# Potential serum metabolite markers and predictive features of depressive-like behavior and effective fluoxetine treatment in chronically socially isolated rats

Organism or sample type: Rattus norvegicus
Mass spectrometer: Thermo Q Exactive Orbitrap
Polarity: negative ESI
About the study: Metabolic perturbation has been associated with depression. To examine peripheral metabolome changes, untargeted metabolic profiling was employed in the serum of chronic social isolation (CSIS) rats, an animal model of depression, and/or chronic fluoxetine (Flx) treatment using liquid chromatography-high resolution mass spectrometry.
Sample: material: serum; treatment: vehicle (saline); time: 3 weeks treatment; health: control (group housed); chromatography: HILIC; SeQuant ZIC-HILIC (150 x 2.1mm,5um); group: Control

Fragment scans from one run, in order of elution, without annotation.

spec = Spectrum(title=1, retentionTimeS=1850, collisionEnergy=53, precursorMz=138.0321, ms2=[(52.9327, 916), (53.3914, 822), (56.8553, 830), (59.5408, 912), (109.5211, 1000)])

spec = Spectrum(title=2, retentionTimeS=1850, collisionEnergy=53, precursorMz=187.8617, ms2=[(52.4254, 665), (61.9882, 730), (91.9765, 1000), (93.7902, 693), (128.7395, 816), (184.7800, 774)])

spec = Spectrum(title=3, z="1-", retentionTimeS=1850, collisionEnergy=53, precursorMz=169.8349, ms2=[(53.9717, 896), (64.9615, 914), (104.2555, 1000), (117.1975, 928)])

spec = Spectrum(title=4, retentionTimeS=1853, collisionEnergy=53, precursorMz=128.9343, ms2=[(55.6939, 761), (72.8734, 1000), (87.2921, 972), (111.4002, 953)])

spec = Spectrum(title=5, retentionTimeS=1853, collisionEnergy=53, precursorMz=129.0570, ms2=[(50.9788, 712), (62.9725, 794), (69.0676, 992), (89.9314, 1000)])

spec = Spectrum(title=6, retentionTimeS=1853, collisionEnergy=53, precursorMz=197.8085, ms2=[(52.2287, 580), (56.1991, 594), (66.8890, 700), (88.0911, 648), (114.4130, 729), (151.2319, 668), (162.8403, 1000)])

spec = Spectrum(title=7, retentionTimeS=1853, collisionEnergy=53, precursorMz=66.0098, ms2=[(66.0098, 1000)])

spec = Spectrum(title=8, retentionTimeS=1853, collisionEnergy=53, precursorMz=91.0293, ms2=[(57.1172, 791), (57.3138, 657), (62.6778, 730), (91.0292, 1000)])

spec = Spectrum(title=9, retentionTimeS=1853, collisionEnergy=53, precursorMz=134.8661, ms2=[(78.0585, 363), (99.9268, 1000), (134.8668, 623)])

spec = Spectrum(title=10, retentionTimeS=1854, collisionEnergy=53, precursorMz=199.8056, ms2=[(66.0090, 871), (84.0899, 894), (146.9311, 1000), (174.9948, 997)])

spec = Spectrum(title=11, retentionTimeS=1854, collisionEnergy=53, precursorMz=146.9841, ms2=[(61.9882, 1000), (70.0532, 31), (83.8979, 33), (143.8953, 47)])

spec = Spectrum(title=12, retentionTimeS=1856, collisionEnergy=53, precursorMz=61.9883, ms2=[(61.9883, 1000)])

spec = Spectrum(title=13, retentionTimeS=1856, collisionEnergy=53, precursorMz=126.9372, ms2=[(51.6927, 568), (54.1681, 606), (62.0788, 719), (62.8917, 729), (82.9463, 1000), (96.4885, 684), (100.2723, 932), (110.5137, 616)])

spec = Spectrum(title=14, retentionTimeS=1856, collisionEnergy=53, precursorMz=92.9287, ms2=[(56.4484, 605), (68.0858, 729), (78.1939, 770), (92.9288, 1000)])

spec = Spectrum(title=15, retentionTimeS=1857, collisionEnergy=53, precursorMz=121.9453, ms2=[(55.0697, 102), (57.4268, 110), (61.9883, 1000), (63.2797, 117), (71.6376, 143), (109.1590, 132)])

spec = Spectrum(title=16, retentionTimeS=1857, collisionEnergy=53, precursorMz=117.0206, ms2=[(67.9752, 175), (73.0297, 539), (99.9269, 1000)])

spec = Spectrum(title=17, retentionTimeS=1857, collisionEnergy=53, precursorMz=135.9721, ms2=[(62.0922, 680), (109.8990, 711), (131.9556, 741), (135.9730, 1000)])

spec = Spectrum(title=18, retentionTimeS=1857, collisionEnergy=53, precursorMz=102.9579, ms2=[(53.0405, 1000), (54.1688, 857), (63.8842, 819), (72.6900, 878), (75.5591, 933), (85.9637, 947)])

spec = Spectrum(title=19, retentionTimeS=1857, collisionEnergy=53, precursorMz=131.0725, ms2=[(67.9860, 760), (89.1538, 750), (91.9770, 1000), (100.0009, 829), (123.2409, 766)])

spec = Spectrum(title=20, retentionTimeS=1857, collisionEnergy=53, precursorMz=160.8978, ms2=[(51.0119, 809), (55.9983, 912), (63.0288, 882), (65.9862, 970), (135.9908, 909), (143.9579, 973), (146.8328, 1000)])

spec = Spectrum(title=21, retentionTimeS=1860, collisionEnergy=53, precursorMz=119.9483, ms2=[(50.9485, 35), (52.0202, 34), (61.9882, 1000), (68.0176, 37), (117.8889, 46)])

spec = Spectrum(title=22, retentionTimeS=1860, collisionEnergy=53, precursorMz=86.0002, ms2=[(57.2886, 291), (86.0005, 1000)])

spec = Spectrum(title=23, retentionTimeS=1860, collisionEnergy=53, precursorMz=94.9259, ms2=[(50.6346, 681), (63.9364, 730), (79.7540, 722), (83.1269, 709), (88.7709, 721), (93.3643, 737), (94.9262, 1000)])

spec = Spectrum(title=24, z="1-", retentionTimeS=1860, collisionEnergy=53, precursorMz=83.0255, ms2=[(54.7744, 168), (54.9670, 198), (69.9820, 182), (83.0256, 1000)])

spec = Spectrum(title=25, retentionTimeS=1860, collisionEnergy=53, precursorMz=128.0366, ms2=[(72.4754, 864), (98.0007, 1000), (112.1908, 906), (115.1018, 959), (120.7489, 872)])

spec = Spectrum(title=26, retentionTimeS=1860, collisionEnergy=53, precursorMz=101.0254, ms2=[(62.4365, 805), (64.4950, 1000), (66.1638, 973)])

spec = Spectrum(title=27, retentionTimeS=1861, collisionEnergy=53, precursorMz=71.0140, ms2=[(55.5815, 1000)])

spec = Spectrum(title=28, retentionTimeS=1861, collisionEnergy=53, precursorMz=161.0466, ms2=[(51.2778, 797), (85.8897, 913), (91.9743, 1000), (150.3160, 972)])

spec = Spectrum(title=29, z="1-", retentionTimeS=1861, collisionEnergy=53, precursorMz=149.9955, ms2=[(52.1789, 917), (85.7054, 1000), (128.6594, 999)])

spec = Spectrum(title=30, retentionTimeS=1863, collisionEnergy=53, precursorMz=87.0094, ms2=[(58.0560, 535), (60.0088, 568), (63.6384, 609), (71.3203, 541), (87.0092, 1000)])

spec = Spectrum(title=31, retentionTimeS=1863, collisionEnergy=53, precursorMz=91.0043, ms2=[(60.6412, 1000), (88.3984, 963)])

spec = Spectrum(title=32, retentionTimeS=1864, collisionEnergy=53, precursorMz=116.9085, ms2=[(62.6114, 131), (63.1439, 128), (63.8208, 127), (99.9268, 1000), (103.0439, 164)])

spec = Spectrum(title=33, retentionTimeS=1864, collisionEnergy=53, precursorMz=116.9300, ms2=[(71.0508, 144), (73.0295, 245), (81.9008, 149), (99.9269, 1000), (116.9297, 913)])

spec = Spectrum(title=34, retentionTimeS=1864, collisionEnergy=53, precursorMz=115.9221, ms2=[(53.1620, 603), (54.6956, 817), (67.5777, 710), (91.9722, 1000), (112.7388, 748)])

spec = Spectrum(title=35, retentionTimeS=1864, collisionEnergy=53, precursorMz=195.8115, ms2=[(54.3264, 397), (58.1825, 367), (78.6066, 423), (93.0122, 455), (101.5615, 461), (111.6385, 423), (160.8428, 1000), (163.4425, 547)])

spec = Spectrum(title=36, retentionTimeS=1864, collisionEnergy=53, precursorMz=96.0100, ms2=[(60.5211, 374), (66.8177, 420), (68.0142, 1000), (78.4700, 383), (85.0539, 438), (96.0106, 541)])

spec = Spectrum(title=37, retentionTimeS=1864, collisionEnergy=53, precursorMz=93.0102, ms2=[(65.0147, 962), (73.2303, 978), (93.0106, 1000)])

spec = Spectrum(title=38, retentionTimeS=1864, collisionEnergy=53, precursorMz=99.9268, ms2=[(51.1264, 1000), (58.6876, 734), (66.9425, 779)])

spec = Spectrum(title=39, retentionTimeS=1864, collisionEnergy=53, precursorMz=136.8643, ms2=[(62.0306, 618), (93.0355, 1000), (134.8234, 695)])

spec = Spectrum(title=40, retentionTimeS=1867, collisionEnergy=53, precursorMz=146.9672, ms2=[(50.0727, 22), (61.9883, 1000), (85.1598, 25), (89.2374, 27)])

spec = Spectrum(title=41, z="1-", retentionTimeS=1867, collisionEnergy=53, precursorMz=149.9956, ms2=[(61.9602, 705), (86.0663, 618), (106.0061, 1000), (130.9333, 711), (149.9954, 753)])

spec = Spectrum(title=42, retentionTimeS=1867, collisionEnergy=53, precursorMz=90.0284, ms2=[(57.3205, 203), (60.5023, 206), (68.0613, 201), (90.0288, 1000)])

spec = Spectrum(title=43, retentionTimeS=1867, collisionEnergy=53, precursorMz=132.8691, ms2=[(70.9339, 279), (114.8904, 322), (116.9679, 349), (132.8695, 1000)])

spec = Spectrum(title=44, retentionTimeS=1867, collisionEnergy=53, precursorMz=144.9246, ms2=[(52.4584, 604), (54.8221, 577), (58.2730, 597), (74.2022, 579), (91.4613, 682), (91.9765, 1000), (100.4999, 667), (130.6713, 731)])

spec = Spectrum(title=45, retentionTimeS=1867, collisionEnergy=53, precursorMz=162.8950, ms2=[(52.7695, 706), (54.8286, 725), (91.9737, 1000), (97.5622, 852), (115.1832, 872), (116.5629, 971), (135.5259, 762), (140.3859, 960), (141.2256, 913), (150.8909, 886)])

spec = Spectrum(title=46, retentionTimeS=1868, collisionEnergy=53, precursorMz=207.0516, ms2=[(86.1271, 772), (95.8978, 769), (103.2954, 1000), (106.8743, 865), (145.2707, 902), (197.0690, 904)])

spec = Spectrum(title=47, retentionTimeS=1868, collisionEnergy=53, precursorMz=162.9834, ms2=[(56.0873, 817), (88.2272, 1000)])

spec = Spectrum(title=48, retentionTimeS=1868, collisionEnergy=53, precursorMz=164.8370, ms2=[(50.3614, 742), (54.1918, 864), (54.2206, 820), (77.7873, 992), (91.1703, 946), (153.9277, 945), (160.5259, 1000)])

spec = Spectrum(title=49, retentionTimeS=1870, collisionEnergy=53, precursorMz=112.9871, ms2=[(51.5312, 239), (68.9958, 1000), (78.1578, 282), (87.1411, 303), (90.0327, 338), (91.5607, 298), (94.4126, 313), (99.3716, 351), (110.7135, 303)])

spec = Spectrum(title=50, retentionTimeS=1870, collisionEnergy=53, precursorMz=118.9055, ms2=[(58.0879, 782), (65.1966, 866), (69.8385, 948), (71.8562, 990), (79.9366, 1000), (86.8473, 987), (98.8676, 874)])

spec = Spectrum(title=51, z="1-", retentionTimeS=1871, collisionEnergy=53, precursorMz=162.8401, ms2=[(69.2632, 989), (118.1261, 1000), (122.1048, 943), (131.2671, 901), (150.2877, 849)])

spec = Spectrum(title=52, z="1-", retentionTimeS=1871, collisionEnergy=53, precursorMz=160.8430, ms2=[(53.0376, 671), (73.7684, 852), (87.1020, 971), (87.2712, 781), (94.1456, 1000), (116.8405, 866), (130.6603, 793), (143.6850, 919)])

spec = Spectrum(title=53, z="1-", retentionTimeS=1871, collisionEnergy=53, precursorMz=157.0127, ms2=[(56.3116, 812), (62.3721, 897), (67.8841, 944), (75.6641, 972), (77.9074, 786), (79.1126, 962), (79.2182, 921), (117.4217, 1000)])

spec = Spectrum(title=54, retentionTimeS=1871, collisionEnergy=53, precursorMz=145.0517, ms2=[(53.8806, 787), (54.7451, 758), (72.8840, 822), (88.8171, 1000)])

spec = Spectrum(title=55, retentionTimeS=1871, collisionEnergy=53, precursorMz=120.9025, ms2=[(57.1581, 753), (58.0113, 1000), (63.1868, 794), (85.1843, 889), (94.0232, 827)])

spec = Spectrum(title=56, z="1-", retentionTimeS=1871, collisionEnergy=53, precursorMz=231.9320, ms2=[(61.9882, 971), (91.9753, 1000), (187.6795, 522), (203.7390, 583)])

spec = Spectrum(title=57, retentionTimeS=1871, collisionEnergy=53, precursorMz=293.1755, ms2=[(68.0265, 784), (91.9772, 1000), (96.9611, 750), (110.9466, 951), (209.9386, 878), (221.1558, 859), (293.1789, 1000)])

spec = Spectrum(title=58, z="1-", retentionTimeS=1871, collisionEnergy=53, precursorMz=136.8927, ms2=[(56.3297, 824), (56.5527, 833), (59.0810, 746), (62.8684, 845), (66.6244, 957), (67.5214, 803), (73.8441, 1000), (78.1728, 873), (111.5682, 979)])

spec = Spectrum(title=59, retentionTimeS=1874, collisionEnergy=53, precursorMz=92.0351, ms2=[(50.7912, 207), (88.0353, 237), (92.0353, 1000)])

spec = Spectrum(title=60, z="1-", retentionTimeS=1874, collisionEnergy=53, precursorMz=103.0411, ms2=[(52.9422, 567), (56.9608, 559), (57.0345, 949), (91.9745, 1000)])

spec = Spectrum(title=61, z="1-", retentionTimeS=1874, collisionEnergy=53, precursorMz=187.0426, ms2=[(52.3883, 711), (52.8714, 594), (53.2061, 543), (60.1039, 679), (62.5771, 544), (73.1057, 681), (88.4174, 604), (95.1367, 665), (106.8134, 586), (115.0224, 933), (187.0422, 1000)])

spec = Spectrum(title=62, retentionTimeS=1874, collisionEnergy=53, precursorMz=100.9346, ms2=[(60.7079, 485), (72.3777, 540), (73.6161, 601), (91.9739, 1000), (94.6707, 577)])

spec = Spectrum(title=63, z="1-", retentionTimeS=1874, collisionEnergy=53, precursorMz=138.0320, ms2=[(91.9759, 831), (97.2688, 1000), (102.3170, 791), (114.8450, 806), (115.6101, 899)])

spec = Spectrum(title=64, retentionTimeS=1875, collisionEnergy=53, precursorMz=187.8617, ms2=[(71.0970, 829), (80.6134, 832), (89.6194, 868), (90.1973, 909), (91.8043, 1000), (120.2677, 948), (143.9331, 908)])

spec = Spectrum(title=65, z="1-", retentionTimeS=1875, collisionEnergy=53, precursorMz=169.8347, ms2=[(57.4912, 666), (65.8842, 743), (73.4048, 866), (74.5605, 841), (83.2789, 811), (127.7886, 921), (134.8673, 1000)])

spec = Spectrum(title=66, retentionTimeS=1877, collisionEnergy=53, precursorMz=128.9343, ms2=[(51.1916, 807), (91.9751, 952), (96.7127, 1000)])

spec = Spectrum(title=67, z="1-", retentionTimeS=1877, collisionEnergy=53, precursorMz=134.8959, ms2=[(85.8662, 166), (99.9266, 345), (134.8960, 1000)])

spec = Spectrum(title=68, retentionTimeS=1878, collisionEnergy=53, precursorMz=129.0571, ms2=[(57.6259, 1000), (84.8208, 940)])

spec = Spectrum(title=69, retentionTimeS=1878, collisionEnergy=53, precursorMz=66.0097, ms2=[(53.3678, 66), (63.2019, 59), (66.0097, 1000)])

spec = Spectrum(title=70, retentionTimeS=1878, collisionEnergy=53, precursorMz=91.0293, ms2=[(52.0084, 606), (61.2710, 770), (66.5205, 698), (69.6385, 690), (77.2125, 807), (91.0293, 1000)])

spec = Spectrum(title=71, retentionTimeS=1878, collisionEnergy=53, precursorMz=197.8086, ms2=[(60.6689, 844), (63.9692, 921), (64.0812, 808), (65.5994, 771), (97.9762, 1000), (136.7823, 997)])

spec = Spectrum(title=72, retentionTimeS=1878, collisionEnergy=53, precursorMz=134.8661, ms2=[(53.0135, 314), (61.0693, 325), (66.0981, 349), (99.9267, 601), (134.8670, 1000)])

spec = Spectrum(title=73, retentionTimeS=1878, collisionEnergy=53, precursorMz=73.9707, ms2=[(54.5167, 793), (55.9239, 776), (56.3973, 799), (57.7903, 836), (57.8027, 1000), (57.9886, 803), (60.6361, 787), (62.0636, 822), (65.4065, 917), (65.9665, 855), (66.1684, 805), (68.1930, 914), (70.1994, 928), (71.2671, 801)])

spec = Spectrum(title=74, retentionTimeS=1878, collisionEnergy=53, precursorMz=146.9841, ms2=[(61.9883, 1000), (62.0205, 28), (64.2501, 28), (89.0244, 27), (96.8344, 32), (123.5932, 26)])

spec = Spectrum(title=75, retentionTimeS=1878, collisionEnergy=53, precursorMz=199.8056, ms2=[(61.4006, 890), (117.2350, 956), (121.3909, 884), (187.5018, 1000)])

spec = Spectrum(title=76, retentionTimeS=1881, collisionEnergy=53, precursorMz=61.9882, ms2=[(61.9883, 1000)])

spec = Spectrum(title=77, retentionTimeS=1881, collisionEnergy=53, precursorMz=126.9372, ms2=[(52.1501, 1000), (59.6430, 875), (73.0145, 857), (74.8625, 859)])

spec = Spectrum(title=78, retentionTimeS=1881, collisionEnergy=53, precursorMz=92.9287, ms2=[(59.8868, 606), (65.0146, 810), (92.9289, 1000)])

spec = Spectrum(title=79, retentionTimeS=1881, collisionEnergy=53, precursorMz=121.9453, ms2=[(57.9245, 133), (61.9883, 1000), (71.0866, 138), (107.1167, 156)])

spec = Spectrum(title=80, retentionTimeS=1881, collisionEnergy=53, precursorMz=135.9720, ms2=[(57.1011, 984), (66.0711, 787), (68.2496, 958), (73.2317, 988), (89.2191, 936), (93.4396, 981), (109.4458, 905), (126.7843, 1000)])

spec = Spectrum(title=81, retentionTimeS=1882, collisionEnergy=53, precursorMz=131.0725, ms2=[(50.0409, 726), (64.0094, 790), (72.9140, 832), (73.8900, 934), (86.8803, 871), (103.9798, 1000), (131.0725, 936)])

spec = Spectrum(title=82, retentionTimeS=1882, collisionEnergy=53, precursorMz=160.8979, ms2=[(56.2319, 1000), (74.5042, 884), (82.9520, 847), (88.9255, 997), (109.6920, 795), (122.5851, 912)])

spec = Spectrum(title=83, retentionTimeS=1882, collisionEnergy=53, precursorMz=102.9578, ms2=[(55.9381, 448), (56.6655, 427), (59.9392, 472), (61.2508, 497), (69.1145, 484), (72.6306, 531), (73.3385, 640), (80.7280, 504), (84.5386, 573), (91.9751, 1000)])

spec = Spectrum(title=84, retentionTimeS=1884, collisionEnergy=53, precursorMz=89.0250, ms2=[(71.0139, 36), (87.0096, 17), (89.0251, 1000)])

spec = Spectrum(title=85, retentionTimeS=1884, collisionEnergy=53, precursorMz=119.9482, ms2=[(61.9883, 1000), (63.3264, 54)])

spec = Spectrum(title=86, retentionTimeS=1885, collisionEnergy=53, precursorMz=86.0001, ms2=[(73.3161, 190), (73.8740, 185), (75.8636, 202), (86.0000, 1000)])

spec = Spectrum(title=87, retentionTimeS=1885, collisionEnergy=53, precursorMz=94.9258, ms2=[(54.7490, 805), (60.0482, 867), (67.4183, 968), (76.4312, 864), (87.3531, 1000)])

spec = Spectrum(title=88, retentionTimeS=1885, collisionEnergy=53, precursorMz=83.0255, ms2=[(67.2314, 335), (73.7408, 427), (74.2206, 349), (74.3584, 304), (75.5031, 417), (80.3163, 311), (83.0255, 1000)])

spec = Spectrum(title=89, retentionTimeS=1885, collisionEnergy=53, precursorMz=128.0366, ms2=[(54.0009, 876), (55.0347, 842), (68.8113, 1000), (75.6533, 918), (92.5145, 928)])

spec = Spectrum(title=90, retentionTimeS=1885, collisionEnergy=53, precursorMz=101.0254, ms2=[(50.7199, 762), (54.2654, 823), (55.6183, 832), (62.0675, 906), (97.8602, 1000)])

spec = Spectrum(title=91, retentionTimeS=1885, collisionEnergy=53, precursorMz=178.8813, ms2=[(73.9067, 816), (85.0418, 1000), (123.9958, 923), (126.0048, 912)])
